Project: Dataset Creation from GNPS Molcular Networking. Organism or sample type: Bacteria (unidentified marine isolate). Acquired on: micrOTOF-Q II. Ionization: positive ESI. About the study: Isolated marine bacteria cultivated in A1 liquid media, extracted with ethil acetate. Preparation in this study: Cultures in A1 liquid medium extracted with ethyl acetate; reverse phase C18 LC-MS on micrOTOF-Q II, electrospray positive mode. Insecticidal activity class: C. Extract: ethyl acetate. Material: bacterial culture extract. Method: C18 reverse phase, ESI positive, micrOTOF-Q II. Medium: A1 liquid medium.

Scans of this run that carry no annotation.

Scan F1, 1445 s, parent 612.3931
120.0627|6; 169.0792|5; 235.0994|4; 267.1520|6; 271.0478|4
295.2002|8; 303.0880|4; 317.2046|7; 322.1945|5; 337.2436|4
338.2737|4; 339.2537|6; 357.1937|6; 360.2001|5; 394.2588|4
414.2838|5; 458.3243|100; 459.3209|14; 515.3422|7; 543.3928|9
548.2754|4; 553.1469|4; 561.4184|9; 562.4370|5; 594.3559|4
597.4494|5; 609.3451|5; 610.3224|6

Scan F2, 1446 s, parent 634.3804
97.0626|7; 129.0958|8; 137.1218|7; 142.0446|9; 288.1515|11
289.2188|7; 319.2255|9; 334.2275|7; 356.2670|10; 391.2670|8
414.2900|11; 455.3145|8; 473.3281|7; 480.2894|8; 491.2934|9
492.2856|9; 496.3611|8; 498.3138|28; 521.3290|9; 529.2418|7
574.3710|8; 580.3853|9; 615.4225|31; 616.4041|25; 617.4180|10
631.4054|8; 632.4404|63; 634.3779|100

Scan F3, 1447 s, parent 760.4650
103.0496|2; 105.0693|55; 106.0714|7; 121.0639|5; 131.0829|1
133.0834|2; 269.1546|1; 309.1919|1; 311.1575|2; 313.1773|2
329.1718|2; 353.2107|4; 354.2433|1; 357.2021|1; 373.2148|8
374.2213|2; 401.2201|1; 417.2426|3; 425.2896|1; 515.3385|3
639.3698|15; 640.3727|5; 743.4326|36; 744.4380|18; 745.4452|7
746.4341|2; 758.4428|3; 760.4615|100

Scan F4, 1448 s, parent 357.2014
103.0505|6; 104.0584|3; 105.0318|34; 109.0372|5; 117.0613|2
121.0823|6; 129.0861|8; 148.1247|5; 177.1605|7; 291.2135|3
295.0720|7; 299.2445|5; 301.2436|6; 303.1467|6; 303.2184|5
310.3221|4; 317.2044|5; 320.1573|7; 321.2427|12; 323.2610|5
324.3264|5; 325.6808|2; 327.1217|3; 337.2920|2; 340.1496|7
355.1506|4; 355.3144|18; 357.2040|100

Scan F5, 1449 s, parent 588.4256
107.0944|8; 109.1094|10; 131.0828|6; 271.2005|8; 315.1920|7
357.1988|6; 363.1230|8; 363.3052|28; 381.3130|60; 382.3217|23
395.2717|7; 399.3210|100; 400.3273|9; 401.3325|9; 403.2325|7
417.3356|28; 447.2500|11; 473.2101|8; 499.3513|7; 517.3738|17
518.3756|10; 535.3671|6; 554.2231|6; 571.3901|35; 572.3743|6
585.3960|7; 586.3324|7; 586.4492|6

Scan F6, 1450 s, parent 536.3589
95.0775|31; 107.0572|21; 114.0340|9; 120.0609|11; 135.1143|9
173.1835|8; 271.1320|9; 338.3074|13; 339.2568|9; 343.1367|9
354.2651|9; 355.2601|24; 366.2823|10; 382.2883|27; 384.3044|100
385.2946|14; 386.3002|11; 400.2740|10; 403.2296|10; 414.2977|29
415.2991|19; 425.2952|10; 444.2959|10; 473.3322|8; 490.2471|10
516.3601|10; 520.3354|9; 534.3867|26

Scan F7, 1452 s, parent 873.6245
118.9608|48; 137.1241|35; 259.0968|51; 293.2029|44; 302.1197|39
334.2136|36; 338.2451|100; 339.2843|32; 351.1878|34; 371.2310|34
412.2760|94; 413.2854|54; 434.3154|33; 437.2631|36; 440.2257|37
455.2584|33; 470.2829|57; 479.2711|39; 510.3994|48; 521.2676|32
529.3486|36; 535.2372|33; 594.3322|39; 615.2007|37; 622.3586|32
657.2148|52; 821.3141|39; 858.5751|58

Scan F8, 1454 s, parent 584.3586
105.0705|86; 106.0683|15; 118.0640|5; 119.0841|9; 131.0849|5
269.1645|7; 321.2532|5; 325.1950|5; 359.1989|53; 360.2094|10
373.2171|9; 375.2193|5; 412.2765|7; 413.7916|7; 414.2970|100
415.2941|18; 419.2355|7; 445.2578|10; 463.2635|94; 464.2613|22
467.2628|5; 550.3725|6; 567.3247|44; 568.3292|12; 569.3716|6
581.3586|12; 582.3551|25; 584.3553|18

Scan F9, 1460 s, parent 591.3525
109.1067|1; 111.1174|1; 353.2410|1; 355.2671|2; 371.2694|2
416.2994|2; 419.2344|1; 436.2857|2; 437.3013|2; 447.2595|1
454.2939|31; 455.2948|9; 456.3519|1; 458.3177|2; 487.4191|1
493.3372|2; 555.3628|2; 573.3733|4; 577.1272|1; 588.6311|1
589.3735|2; 589.6744|2; 591.3472|100

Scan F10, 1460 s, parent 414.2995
93.0661|61; 95.0744|58; 105.0735|71; 106.0881|50; 107.0816|100
109.1002|51; 121.0686|80; 128.0749|36; 135.1223|58; 271.1972|45
277.2095|62; 283.2683|55; 285.0313|50; 289.2354|56; 293.2248|50
310.0922|54; 310.2994|40; 324.2341|41; 329.1824|65; 330.1947|73
334.2691|41; 339.3159|49; 340.2585|39; 352.4180|55; 366.1473|44
368.3100|66; 378.3743|56; 394.3023|43

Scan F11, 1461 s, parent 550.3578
95.0767|5; 99.0805|5; 107.0815|7; 109.0970|12; 110.0873|7
121.0868|9; 122.1065|5; 133.0954|8; 173.1317|7; 265.1835|6
304.1881|5; 321.2567|6; 322.1827|5; 339.2746|16; 341.2771|4
381.3149|12; 391.2215|5; 414.3031|100; 415.3007|49; 416.3011|4
428.3086|8; 451.2424|5; 463.2963|4; 492.3208|5; 534.3357|5
535.3604|4; 548.3178|7; 550.3641|7

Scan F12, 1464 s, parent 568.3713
94.0685|5; 107.0788|12; 109.0979|5; 133.1161|8; 158.9682|5
270.0264|16; 270.1772|6; 293.2207|8; 299.1783|5; 311.3028|7
317.2480|7; 327.1903|8; 339.2656|9; 343.1140|8; 353.2817|10
391.1800|5; 403.2550|5; 413.6889|6; 414.2974|100; 415.3050|39
416.3138|7; 430.2642|8; 484.2213|6; 490.5226|5; 523.2793|6
536.3913|6; 553.4048|5; 565.3384|6

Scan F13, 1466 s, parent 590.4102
105.0711|29; 121.0618|75; 131.0796|35; 265.1578|39; 270.0338|42
271.1551|33; 276.1477|25; 283.1794|38; 289.2078|31; 291.2313|94
292.2355|71; 309.1853|45; 317.2404|29; 333.2494|40; 335.2556|31
339.2108|32; 371.2145|31; 376.3191|27; 415.2731|27; 416.3145|51
417.3353|40; 439.2914|29; 454.2757|100; 526.3135|35; 548.3390|34
572.4190|28; 574.3571|34; 588.4127|81

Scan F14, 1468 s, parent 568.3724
105.0653|4; 107.0666|3; 119.0799|2; 278.1633|3; 291.2298|5
321.2443|2; 339.2634|11; 414.3013|100; 415.2987|32; 416.3131|4
432.3129|2

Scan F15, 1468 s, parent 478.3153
91.0507|16; 106.0492|62; 107.0792|3; 117.0637|2; 130.0464|2
296.2562|3; 311.2588|7; 312.2653|2; 313.1959|3; 324.2581|16
325.2511|3; 340.2391|6; 340.3398|2; 341.2432|3; 342.2635|100
343.2654|16; 344.2618|3; 345.1402|2; 354.2684|2; 355.2429|2
361.2558|2; 375.2155|2; 380.2773|2; 441.3294|3; 460.2819|4
476.4242|6

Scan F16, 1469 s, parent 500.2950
105.0772|15; 113.0555|23; 133.0872|20; 197.1581|12; 262.2076|14
275.0920|15; 287.1247|13; 291.2289|52; 309.1828|23; 311.2204|14
315.1914|16; 342.3077|13; 346.2762|16; 351.1799|13; 359.1774|15
363.3058|12; 364.2460|100; 365.2368|32; 368.2669|16; 376.2148|14
397.3989|14; 400.4113|13; 413.2695|16; 482.2864|73; 482.3830|52
483.3659|29; 484.3748|13; 498.3351|29

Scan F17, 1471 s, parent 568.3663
107.0846|3; 109.1001|3; 321.2537|4; 339.2683|11; 340.2680|3
414.2992|100; 415.3018|29; 416.3018|4

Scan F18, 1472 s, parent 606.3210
121.0652|1; 126.1054|1; 130.0349|1; 221.1412|1; 274.2373|1
285.2386|1; 293.2017|1; 296.0947|1; 305.9850|1; 317.1905|1
335.1122|1; 336.2788|1; 355.2584|2; 356.2093|1; 371.2330|1
372.9958|1; 376.1580|2; 383.2614|2; 399.1913|1; 473.3184|1
497.2497|1; 522.2413|2; 522.3808|3; 553.3818|2; 581.2295|1
588.4911|2; 603.3916|1; 606.3179|100

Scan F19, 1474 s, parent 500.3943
91.0465|1; 121.0658|1; 291.2279|1; 364.2526|2; 482.3794|12
483.3776|3; 484.3976|1; 498.2957|1; 500.3928|100

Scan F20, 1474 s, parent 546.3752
91.0504|21; 105.0848|22; 107.0750|10; 121.0668|39; 127.1444|13
133.0839|33; 265.1539|15; 289.2322|12; 291.2330|100; 292.2544|11
300.2199|10; 306.1631|10; 311.1990|16; 315.1856|14; 317.2432|11
319.2695|12; 327.1913|16; 333.2411|10; 335.2628|23; 336.2574|19
353.2152|23; 355.2744|12; 356.2548|13; 385.2257|11; 403.2466|34
474.7751|11; 527.3573|28; 544.3882|10

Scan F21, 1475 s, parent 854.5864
117.0875|30; 148.0910|27; 276.2510|45; 321.2486|21; 353.1587|21
355.2544|26; 377.2293|21; 387.2003|22; 409.1635|27; 416.4292|19
423.2994|20; 443.2309|20; 476.2690|92; 483.2505|21; 559.1840|23
606.2805|25; 612.3594|69; 614.2548|20; 626.2889|37; 658.5226|23
746.2566|25; 758.4440|26; 821.5638|20; 837.5506|31; 838.5480|100
839.5673|37; 840.5645|30; 854.5880|79

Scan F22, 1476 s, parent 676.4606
107.0496|6; 289.2126|13; 290.1720|6; 305.1378|8; 309.1777|10
310.0739|6; 323.2561|7; 324.2557|8; 333.2396|9; 355.2872|6
385.2287|7; 386.1968|5; 403.3925|6; 406.0723|7; 476.2737|15
477.2715|11; 500.3087|8; 527.3490|10; 535.2913|7; 590.3348|6
612.3367|27; 613.3207|13; 658.3472|6; 659.4316|45; 659.6068|7
660.4415|14; 674.4866|11; 676.4567|100

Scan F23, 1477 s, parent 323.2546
91.0468|14; 125.0851|13; 181.0519|9; 263.0807|5; 272.2457|10
281.8666|5; 281.9582|3; 286.9334|4; 305.2539|2; 321.2159|5
323.2520|100

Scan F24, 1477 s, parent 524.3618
105.0782|2; 109.1007|2; 121.0650|3; 261.2087|2; 291.2287|12
292.2344|3; 299.1880|2; 309.1900|5; 333.2365|2; 335.2494|4
419.3082|20; 420.3017|5; 421.3084|2; 435.3060|62; 436.3075|12
437.3138|6; 521.3525|2; 522.3718|100

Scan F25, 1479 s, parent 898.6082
247.0658|100; 292.0527|72; 295.1847|49; 299.1740|52; 315.2716|62
336.1500|52; 343.1294|48; 400.2073|48; 426.3447|61; 427.0354|51
438.2238|48; 458.2719|57; 498.3409|51; 501.2473|74; 503.3214|54
537.3782|64; 537.4860|61; 553.2785|59; 557.9306|54; 600.3228|67
601.2800|71; 609.3957|59; 672.2690|72; 698.4079|52; 794.5755|67
804.4865|62; 810.4133|52; 885.5381|67

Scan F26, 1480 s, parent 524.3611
91.0505|7; 103.0557|4; 105.0690|4; 117.0650|4; 121.0614|16
131.0775|5; 133.0835|14; 175.0907|3; 283.1598|5; 291.2357|35
292.2349|10; 328.9757|3; 335.2518|11; 336.2438|3; 353.2132|5
416.2579|3; 419.3015|26; 420.3199|6; 429.2849|3; 435.3070|56
436.3095|17; 437.3167|5; 441.2586|5; 453.3432|3; 503.3103|6
504.3156|4; 522.3750|100; 524.3655|10

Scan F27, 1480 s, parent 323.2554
91.0372|7; 95.0771|1; 101.0592|6; 105.0658|10; 111.0673|6
115.0539|7; 119.0778|5; 121.0997|15; 173.0923|5; 261.1851|4
263.2283|3; 264.9672|3; 265.2430|12; 269.0478|1; 281.1214|2
297.6863|3; 304.1249|6; 308.1084|2; 321.1275|2; 321.2276|1
321.6971|2; 323.2544|100

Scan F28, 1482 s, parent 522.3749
93.0676|10; 103.0459|8; 105.0696|13; 117.0877|16; 119.0784|9
121.0619|39; 133.0825|31; 265.1704|11; 270.0718|10; 288.0853|20
289.2342|11; 291.2281|100; 292.2328|27; 309.1955|14; 317.2430|10
330.1377|12; 335.2499|19; 336.2605|10; 341.1935|12; 353.2411|9
397.2407|18; 419.3239|13; 435.3020|50; 436.3052|12; 459.2748|11
503.3096|13; 520.1829|19; 520.3183|15

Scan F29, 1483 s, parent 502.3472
89.0542|6; 91.0543|9; 93.0629|9; 103.0479|14; 106.0674|6
107.0478|8; 121.0644|28; 133.0871|11; 279.1369|5; 289.2220|17
291.2288|70; 292.2343|21; 309.1863|10; 317.2439|10; 323.2346|5
333.2390|7; 334.2729|6; 335.2464|10; 353.2065|5; 359.2029|21
382.3062|8; 397.2534|5; 459.2789|10; 478.6555|5; 482.3936|16
483.3317|8; 485.3354|7; 500.3874|100

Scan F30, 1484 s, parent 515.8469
99.0434|40; 105.0646|32; 107.1049|34; 109.1053|64; 111.0775|41
118.0743|34; 119.0814|45; 121.0919|39; 131.0726|28; 159.1046|35
270.0573|30; 283.2578|31; 291.2911|27; 295.2347|69; 303.2290|44
306.2153|27; 323.2448|42; 346.0435|26; 350.2859|29; 353.2094|27
393.2517|30; 432.2692|37; 461.3147|32; 463.3292|26; 497.3961|34
503.3079|33; 513.3362|50; 514.3361|100

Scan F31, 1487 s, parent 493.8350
91.0517|27; 103.0488|24; 105.0693|33; 130.0564|68; 266.1331|33
270.0327|24; 273.2241|45; 289.2249|25; 291.2253|100; 295.2222|55
309.1331|44; 314.1039|28; 319.1626|24; 320.2956|24; 338.2982|24
351.2356|34; 356.2990|31; 358.2802|48; 359.2701|26; 362.2148|34
385.2107|29; 394.2210|31; 399.2986|33; 415.3084|25; 452.2332|32
453.2696|28; 491.3113|38; 492.3223|34

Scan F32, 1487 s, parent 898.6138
133.0854|42; 283.2016|33; 292.2281|100; 335.2669|28; 338.0919|29
340.0524|40; 396.3835|28; 404.2385|31; 435.2993|29; 442.1798|46
455.2578|29; 483.2177|41; 484.3438|52; 489.2886|39; 501.8755|30
511.2154|30; 513.1793|37; 550.0444|30; 558.2385|38; 600.2759|30
628.3161|29; 645.0734|30; 658.3882|34; 659.3807|37; 733.4140|43
762.3906|32; 765.4952|32; 882.6061|59

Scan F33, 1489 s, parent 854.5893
107.0783|7; 117.0891|11; 122.0687|8; 248.2039|14; 262.1382|8
291.2325|9; 292.2446|21; 293.2263|13; 300.1988|7; 317.2361|10
335.2407|16; 344.1336|8; 344.2215|7; 362.2490|7; 364.0801|8
408.3259|7; 442.2669|8; 442.8557|7; 472.1989|7; 556.0189|8
680.8527|7; 701.4601|7; 720.3553|7; 723.2079|8; 838.5579|87
838.8162|10; 839.5575|18; 854.5790|100

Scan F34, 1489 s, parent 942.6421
120.0618|36; 248.2084|46; 291.2235|100; 292.2318|73; 344.2668|34
351.2498|30; 363.2139|34; 392.9308|27; 394.8822|41; 454.2562|27
471.2326|29; 551.4897|30; 578.9863|28; 599.8555|31; 602.1526|27
617.3650|26; 684.1058|26; 697.0656|28; 700.5094|32; 757.3621|26
779.4036|34; 799.4510|28; 810.4025|26; 832.3782|29; 865.5057|26
926.6298|49; 927.6151|87; 942.6330|65

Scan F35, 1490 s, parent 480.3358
91.0517|18; 93.0636|10; 103.0563|12; 105.0687|41; 106.0577|9
115.0948|11; 117.0696|13; 121.0604|37; 131.0727|15; 133.0850|65
273.2055|17; 274.2194|13; 283.1676|8; 291.2314|100; 292.2358|37
309.1921|14; 311.2560|22; 317.2322|15; 327.2111|9; 335.2590|28
341.2880|9; 363.1745|8; 368.2830|7; 371.2254|9; 425.3371|8
451.2271|11; 452.2353|8; 459.2664|10

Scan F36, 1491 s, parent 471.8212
93.0711|10; 109.0994|8; 121.0570|19; 124.9355|9; 126.0289|10
273.2214|10; 285.2436|10; 291.2237|26; 301.1739|9; 305.2929|10
313.1671|10; 341.1037|10; 350.2320|8; 351.3455|9; 352.2714|10
353.2816|16; 355.2467|8; 367.1856|8; 385.1934|11; 388.2379|100
436.3125|10; 447.2633|8; 454.3740|22; 455.3266|15; 456.3134|9
468.3796|9; 469.3232|12; 470.2778|32

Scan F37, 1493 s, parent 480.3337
91.0493|25; 92.0546|7; 93.0629|9; 103.0508|21; 105.0693|27
106.0764|7; 107.0755|14; 117.0620|10; 121.0634|96; 131.0671|10
133.0876|63; 165.0923|8; 273.2150|13; 291.2285|100; 292.2304|19
309.1833|17; 311.2526|10; 327.1962|8; 333.2422|8; 335.2542|31
341.1988|7; 342.2773|7; 353.2283|9; 385.2198|10; 397.2586|8
415.2503|10; 459.2787|15; 478.3127|7

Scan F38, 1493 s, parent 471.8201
103.0602|25; 104.0508|45; 105.0713|31; 109.1008|28; 110.0957|30
119.0756|52; 122.0644|24; 128.0793|27; 310.2837|32; 324.2553|38
325.2517|26; 329.1578|24; 335.2151|50; 336.1411|30; 338.2767|45
354.2681|39; 355.2643|23; 359.1874|24; 370.3106|36; 389.2383|25
393.0439|23; 402.3657|29; 404.3446|24; 454.3319|25; 455.3706|30
456.6569|27; 469.3108|64; 470.2983|100

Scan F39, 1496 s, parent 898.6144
117.0867|35; 133.0716|29; 150.0990|24; 247.1852|22; 275.2146|27
291.2265|80; 292.2356|94; 300.8857|24; 307.1634|23; 317.2494|23
333.2628|20; 337.2492|21; 351.2244|24; 421.2941|21; 454.2874|24
529.2952|26; 578.3411|23; 603.7415|24; 620.1763|41; 750.4577|22
817.5804|23; 843.7092|26; 882.5856|59; 883.2724|38; 883.5787|100
883.8890|22; 884.5911|56; 885.6716|27

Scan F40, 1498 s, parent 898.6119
93.0714|12; 105.0640|11; 119.0818|11; 121.0661|26; 133.0854|30
165.0838|22; 273.3145|12; 274.3024|11; 291.2281|28; 298.9165|11
331.1782|12; 345.2300|13; 354.2184|13; 388.2365|12; 398.2620|11
485.3114|15; 506.1624|13; 573.3615|14; 578.3247|16; 719.3132|11
815.5180|14; 841.1658|11; 865.5848|11; 870.3511|15; 882.5828|80
883.5858|100; 884.5975|30; 885.5845|13

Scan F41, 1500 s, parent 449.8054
93.0583|51; 97.0982|44; 103.0521|64; 104.0473|51; 105.0574|66
106.0672|51; 111.0450|43; 119.0886|45; 121.0594|44; 133.0890|64
197.9397|57; 255.0696|41; 263.2439|45; 273.1902|49; 281.2034|50
291.2256|100; 293.1726|80; 294.2716|53; 296.2374|72; 307.1808|81
309.1941|52; 312.3260|61; 313.2527|49; 349.2285|66; 385.2319|59
396.2872|56; 397.2785|54; 413.2625|46

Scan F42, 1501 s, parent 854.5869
89.0647|3; 95.0764|3; 117.0819|3; 121.0642|9; 123.0774|4
133.0881|16; 135.0797|4; 148.0886|4; 291.2244|20; 292.2367|14
317.2458|5; 335.2586|5; 336.2598|4; 344.2672|3; 346.1662|4
385.2331|4; 389.2480|6; 397.2426|5; 442.2766|3; 531.3637|3
532.3687|3; 711.4268|3; 834.0745|5; 837.5515|11; 838.5581|83
839.5526|26; 851.2081|3; 854.5828|100

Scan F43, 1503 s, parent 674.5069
91.0489|4; 267.1711|5; 277.1012|4; 291.2371|8; 301.1337|4
309.1793|7; 315.1837|4; 335.2556|12; 379.2649|4; 393.2953|5
401.2581|3; 423.3046|5; 427.2921|4; 503.3116|5; 531.4245|4
535.3135|11; 555.3838|3; 614.4326|4; 638.4275|3; 643.4641|5
657.4800|23; 658.4730|23; 659.4323|8; 660.9716|4; 661.4568|99
662.4592|5; 672.4000|6; 674.5002|100

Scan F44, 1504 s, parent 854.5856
117.0854|3; 121.0655|10; 122.0614|3; 133.0871|19; 147.0851|3
163.1027|3; 279.1596|3; 291.2308|20; 292.2353|18; 293.2413|4
300.1839|2; 309.1758|2; 310.1935|3; 335.2546|6; 353.2077|5
397.2330|3; 423.3091|4; 511.3470|3; 579.3209|2; 618.4079|3
711.4141|2; 837.5579|13; 838.5561|79; 839.5594|36; 840.5683|6
851.6685|3; 852.3868|3; 854.5800|100

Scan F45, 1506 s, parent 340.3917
105.0673|1; 139.0462|1; 293.1036|1; 301.1404|12; 302.2141|1
304.1312|1; 340.3914|100

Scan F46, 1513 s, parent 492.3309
91.0525|10; 102.0506|24; 120.0644|47; 310.2769|6; 338.2657|19
339.2793|4; 356.2780|100; 357.2835|19; 358.2849|3

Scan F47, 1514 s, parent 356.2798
102.0587|26; 103.0600|100; 121.0668|65; 135.1182|33; 146.0292|33
237.2812|49; 272.0318|36; 280.3418|20; 285.1343|55; 300.0890|56
301.2035|38; 303.3157|60; 306.0045|15; 308.8856|44; 310.2827|58
312.1950|71; 314.2498|65; 319.7942|27; 321.2253|86; 323.1484|42
328.2907|35; 338.3534|46; 340.2558|70; 354.2229|36

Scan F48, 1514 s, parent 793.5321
107.0795|13; 113.0538|14; 148.0760|11; 255.1453|15; 265.1634|19
283.1852|17; 291.2333|14; 297.1609|14; 299.1720|11; 317.2628|16
327.1857|11; 335.2536|35; 336.2581|12; 353.2185|11; 445.2895|17
513.3684|13; 523.4681|20; 537.3100|14; 547.0477|13; 599.4180|13
603.5134|18; 604.5281|64; 605.5529|22; 667.3903|15; 668.3889|13
688.4758|12; 776.0002|12; 793.5377|100

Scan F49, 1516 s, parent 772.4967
101.0575|8; 102.0666|1; 262.2644|1; 333.2200|1; 334.2299|1
343.1200|1; 356.2070|1; 371.2036|1; 392.2091|1; 422.2235|1
424.3078|1; 425.2974|1; 471.2672|1; 473.2699|1; 507.3773|1
508.2834|1; 523.3528|1; 595.1821|1; 603.5284|1; 685.3665|1
686.3814|5; 687.3620|1; 688.3795|1; 700.3824|1; 757.5251|1
772.4864|100

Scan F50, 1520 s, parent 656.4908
74.9303|4; 97.0627|6; 99.0782|7; 115.0772|5; 130.0382|6
188.0172|4; 199.0559|4; 283.1694|4; 285.1084|4; 323.1361|4
338.1917|5; 345.2441|4; 349.2643|8; 355.2832|4; 367.2652|14
374.9062|4; 375.2387|7; 384.7742|5; 425.3160|4; 429.3303|5
468.2728|4; 483.3396|5; 562.7397|5; 582.4536|4; 639.4718|22
640.4891|7; 653.3829|6; 656.4837|100

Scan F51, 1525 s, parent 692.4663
103.0332|75; 121.0671|26; 147.1163|10; 163.1376|10; 175.0887|10
264.1691|11; 279.1420|13; 279.2361|10; 291.2306|25; 335.2490|15
367.1971|13; 393.2849|14; 411.2360|11; 423.3000|11; 449.3193|14
455.2512|12; 485.1375|10; 551.4963|10; 578.4987|15; 632.5806|10
643.5035|10; 657.4041|18; 673.4608|22; 675.4291|100; 676.4319|48
685.4623|18; 689.4976|12; 690.4796|48
